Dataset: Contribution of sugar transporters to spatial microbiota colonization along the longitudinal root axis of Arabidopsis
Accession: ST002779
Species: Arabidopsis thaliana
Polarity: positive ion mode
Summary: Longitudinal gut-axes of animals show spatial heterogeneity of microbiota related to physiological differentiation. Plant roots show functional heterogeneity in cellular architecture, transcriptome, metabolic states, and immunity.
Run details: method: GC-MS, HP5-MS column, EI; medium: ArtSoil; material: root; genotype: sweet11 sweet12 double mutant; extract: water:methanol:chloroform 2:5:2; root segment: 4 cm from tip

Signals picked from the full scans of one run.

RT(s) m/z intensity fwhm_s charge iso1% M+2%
1113 191.0 5.8e3 3 1 22 -
1113 204.0 3.0e3 5 - - -
1113 343.1 1.7e3 2 - - -
1113 265.0 1.3e3 3 - - -
1117 356.0 1.6e3 6 - - -
1117 157.0 1.4e3 2 - - -
1118 369.1 1.8e3 2 - - -
1118 221.1 6.8e3 4 1 25 17
1118 295.1 3.0e3 2 - - -
1122 430.1 1.4e3 4 - - -
1123 129.0 2.4e3 3 - - -
1123 85.0 2.1e3 2 - - -
1123 99.0 1.3e3 2 - - -
1123 71.1 2.6e3 2 - - -
1123 97.0 1.6e3 5 - - -
1126 430.2 5.9e3 2 1 46 -
1126 361.1 2.1e3 2 - - -
1126 189.0 1.4e3 2 - - -
1126 519.2 1.4e3 2 - - -
1126 360.1 4.8e3 2 - - -
1126 205.0 4.3e3 2 - - -
1126 103.0 3.6e3 2 - - -
1126 520.2 2.8e3 2 1 45 25
1126 245.0 2.2e3 2 - - -
1126 401.1 1.7e3 2 - - -
1126 201.0 1.4e3 2 - - -
1126 592.3 1.3e3 2 1 48 -
1127 432.1 1.3e3 2 - - -
1133 165.0 1.5e3 2 - - -
1136 131.0 7.0e3 2 1 18 -
1137 361.1 2.5e3 2 1 26 21
1142 231.0 1.8e3 2 - - -
1142 273.1 3.9e3 1 1 25 11
1142 245.1 1.5e3 2 - - -
1142 363.2 3.5e3 2 1 29 17
1142 319.1 2.0e3 2 - - -
1142 383.3 1.7e3 2 - - -
1142 157.0 1.6e3 4 - - -
1143 101.0 1.4e3 5 - - -
1144 117.0 6.0e3 3 1 15 -
1144 116.0 1.9e3 2 - - -
1144 161.0 1.7e3 2 - - -
1145 118.9 1.4e3 14 - - -
1146 331.1 2.8e3 2 1 31 -
1146 206.0 2.3e3 2 - - -
1146 305.1 1.9e3 1 - - -
1146 135.0 1.6e3 13 - - -
1146 103.0 8.1e3 2 1 14 -
1146 271.1 7.5e3 2 1 23 18
1146 129.0 7.1e3 2 - - -
1146 169.0 6.7e3 2 1 21 16
1146 289.1 4.5e3 2 1 30 -
1146 205.1 4.3e3 2 - - -
1146 319.1 4.0e3 2 1 31 20
1146 100.0 2.8e3 2 - - -
1146 189.0 2.8e3 2 - - -
1146 156.0 2.4e3 2 - - -
1146 229.1 2.2e3 2 - - -
1146 245.0 2.2e3 2 - - -
1146 157.0 2.1e3 2 - - -
1146 82.0 2.1e3 2 - - -
1146 110.0 1.8e3 2 - - -
1146 125.9 1.7e3 26 - - -
1146 231.0 1.7e3 1 - - -
1146 246.0 1.6e3 2 - - -
1146 291.1 1.4e3 1 - - -
1146 201.0 1.3e3 2 - - -
1146 243.1 6.1e3 2 1 26 -
1146 200.0 5.0e3 2 - - -
1146 84.1 3.4e3 2 - - -
1146 130.0 1.8e3 4 - - -
1146 230.0 1.8e3 2 - - -
1146 143.0 1.7e3 2 - - -
1146 155.0 1.6e3 2 - - -
1146 184.0 1.5e3 2 - - -
1146 81.0 1.4e3 4 - - -
1146 274.1 1.4e3 1 - - -
1146 83.0 1.3e3 3 - - -
1146 233.0 1.3e3 2 - - -
1146 134.0 1.3e3 21 - - -
1147 192.0 1.6e3 4 - - -
1147 342.0 1.5e3 2 - - -
1147 295.1 3.2e3 2 - - -
1147 503.1 2.9e3 2 1 46 -
1147 326.9 1.8e3 3 - - -
1147 415.0 1.6e3 2 1 40 -
1147 400.9 1.3e3 2 - - -
1147 296.0 1.3e3 2 - - -
1148 221.1 1.0e4 2 1 27 17
1148 429.1 6.8e3 2 1 40 -
1148 369.0 1.5e3 2 - - -
1148 341.0 3.7e3 2 - - -
1148 267.0 2.2e3 3 1 31 -
1148 431.1 2.0e3 2 1 35 -
1148 505.1 1.6e3 2 1 26 -
1156 204.0 3.8e3 4 - - -
1156 361.1 1.9e3 3 - - -
1157 176.9 1.4e3 18 - - -
1159 91.0 2.0e3 3 - - -
1159 206.1 1.5e3 2 - - -
1159 97.0 1.5e3 5 - - -
1160 71.0 2.3e3 2 - - -
1160 85.0 2.3e3 2 - - -
1160 371.3 4.9e3 1 1 27 12
1160 83.0 1.3e3 2 - - -
1160 239.1 1.3e3 2 - - -
1167 361.1 2.7e3 2 1 33 15
1170 369.1 1.4e3 2 1 34 29
1171 221.1 4.2e3 2 1 26 19
1171 345.2 2.5e3 2 - - -
1171 219.0 2.3e3 2 - - -
1171 128.0 2.1e3 2 - - -
1171 142.0 1.9e3 2 - - -
1171 68.0 1.5e3 2 - - -
1171 70.0 1.3e3 3 - - -
1171 218.1 6.1e3 2 - - -
1171 373.1 2.1e3 1 - - -
1171 295.1 1.9e3 2 1 33 -
1171 260.1 1.6e3 1 1 23 -
1171 233.0 1.5e3 2 - - -
1171 116.0 1.4e3 3 - - -
1171 157.9 1.3e3 1 - - -
1171 246.1 6.3e3 2 1 22 13
1171 232.1 4.4e3 2 - - -
1171 355.1 2.1e3 2 1 36 29
1171 258.0 1.5e3 2 - - -
1171 273.1 1.5e3 2 1 25 -
1171 346.1 1.3e3 2 - - -
1171 157.0 1.5e3 2 - - -
1175 132.0 2.5e3 2 - - -
1175 397.3 3.2e3 1 1 26 -
1175 145.0 2.1e3 2 - - -
1175 117.0 4.0e3 2 - - -
1180 204.1 4.5e3 2 - - -
1186 129.0 4.1e3 6 - - -
1197 109.0 2.7e3 2 - - -
1197 102.0 2.2e3 3 - - -
1197 132.0 2.1e3 3 - - -
1197 279.1 2.0e3 2 - - -
1197 153.0 2.0e3 2 - - -
1197 156.0 1.9e3 3 - - -
1197 143.0 8.7e3 2 1 16 -
1197 259.1 8.1e3 2 1 27 14
1197 305.1 7.9e3 2 - - -
1197 215.0 6.7e3 2 - - -
1197 291.1 6.5e3 2 - - -
1197 206.1 5.3e3 2 - - -
1197 190.0 4.9e3 2 - - -
1197 247.1 4.5e3 2 1 25 -
1197 347.1 4.4e3 2 1 38 -
1197 101.0 3.7e3 2 - - -
1197 81.0 3.6e3 2 - - -
1197 142.0 3.0e3 2 - - -
1197 292.1 2.6e3 1 - - -
1197 116.0 2.5e3 2 - - -
1197 415.0 2.4e3 2 1 42 -
1197 342.0 2.2e3 2 - - -
1197 141.0 2.2e3 2 - - -
1197 303.1 2.0e3 2 - - -
1197 289.1 1.9e3 2 1 29 -
1197 151.0 1.6e3 2 - - -
1197 304.1 1.5e3 2 - - -
1197 99.0 1.3e3 2 - - -
1198 203.1 7.8e3 2 - - -
1198 155.0 7.4e3 2 - - -
1198 321.1 7.2e3 2 1 26 12
1198 295.1 6.5e3 2 1 27 22
1198 450.2 5.8e3 2 - - -
1198 333.1 5.5e3 2 1 28 23
1198 345.1 5.3e3 2 - - -
1198 341.0 4.6e3 2 - - -
1198 241.0 4.4e3 2 - - -
1198 233.1 4.4e3 2 - - -
1198 306.1 4.1e3 2 - - -
1198 503.1 3.8e3 2 1 47 -
1198 232.1 3.8e3 2 - - -
1198 183.0 3.7e3 2 1 22 -
1198 293.1 3.6e3 2 1 27 -
1198 145.1 3.5e3 2 - - -
1198 227.1 3.4e3 2 - - -
1198 163.0 3.2e3 2 1 19 -
1198 326.9 3.1e3 2 1 32 -
1198 435.1 3.0e3 2 - - -
1198 89.0 3.0e3 2 - - -
1198 199.0 2.9e3 2 - - -
1198 317.1 2.7e3 2 - - -
1198 307.1 2.6e3 2 1 30 16
1198 113.0 2.6e3 2 - - -
1198 173.0 2.6e3 3 - - -
1198 346.1 2.3e3 2 - - -
1198 201.0 2.2e3 2 - - -
1198 161.0 1.9e3 2 - - -
1198 318.1 1.9e3 2 - - -
1198 343.0 1.8e3 2 - - -
1198 202.0 1.8e3 2 - - -
1198 401.0 1.8e3 2 - - -
1198 349.1 1.7e3 1 1 22 -
1198 242.1 1.7e3 2 - - -
1198 139.0 1.7e3 2 - - -
1198 181.0 1.6e3 2 - - -
